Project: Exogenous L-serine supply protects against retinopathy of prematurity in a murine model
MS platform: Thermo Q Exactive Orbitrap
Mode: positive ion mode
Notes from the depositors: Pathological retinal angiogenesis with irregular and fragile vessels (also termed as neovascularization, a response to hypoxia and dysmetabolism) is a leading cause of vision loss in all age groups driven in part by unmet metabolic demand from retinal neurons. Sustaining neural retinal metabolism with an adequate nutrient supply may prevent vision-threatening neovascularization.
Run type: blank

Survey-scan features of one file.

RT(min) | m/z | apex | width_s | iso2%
0.16 | 110.060 | 2.7e4 | 10 | -
0.16 | 74.109 | 2.5e4 | 9 | -
0.16 | 114.044 | 2.1e4 | 13 | -
0.16 | 124.076 | 2.0e4 | 9 | -
0.16 | 139.017 | 1.8e4 | 17 | -
0.16 | 136.075 | 1.8e4 | 13 | -
0.16 | 152.948 | 1.7e4 | 7 | -
0.16 | 207.158 | 1.5e4 | 11 | -
0.16 | 179.063 | 1.4e4 | 13 | -
0.16 | 357.146 | 1.4e4 | 17 | -
0.16 | 157.133 | 1.2e4 | 14 | -
0.16 | 237.169 | 1.1e4 | 15 | -
0.16 | 98.097 | 1.0e4 | 13 | -
0.16 | 96.081 | 9.6e3 | 7 | -
0.16 | 84.064 | 9.0e3 | 9 | -
0.16 | 130.065 | 8.9e3 | 15 | -
0.16 | 387.135 | 8.9e3 | 157 | -
0.16 | 132.065 | 8.8e3 | 35 | -
0.16 | 105.070 | 8.0e3 | 117 | -
0.16 | 252.179 | 7.8e3 | 11 | -
0.16 | 213.148 | 7.5e3 | 11 | -
0.16 | 193.143 | 7.5e3 | 28 | -
0.16 | 79.022 | 7.3e3 | 11 | -
0.16 | 139.123 | 7.3e3 | 19 | -
0.16 | 304.174 | 7.1e3 | 20 | -
0.16 | 158.190 | 6.9e3 | 11 | -
0.16 | 150.127 | 6.9e3 | 6 | -
0.16 | 221.073 | 6.6e3 | 15 | -
0.19 | 228.231 | 4.8e4 | 85 | -
0.19 | 192.887 | 3.8e4 | 14 | -
0.19 | 167.106 | 3.6e4 | 13 | -
0.19 | 324.844 | 3.4e4 | 7 | -
0.19 | 206.066 | 2.9e4 | 81 | -
0.19 | 151.096 | 2.6e4 | 11 | -
0.19 | 536.164 | 2.5e4 | 13 | 32
0.19 | 322.846 | 2.4e4 | 7 | -
0.19 | 174.127 | 2.3e4 | 30 | -
0.19 | 124.039 | 1.8e4 | 31 | -
0.19 | 202.143 | 1.6e4 | 7 | -
0.19 | 194.117 | 1.6e4 | 20 | -
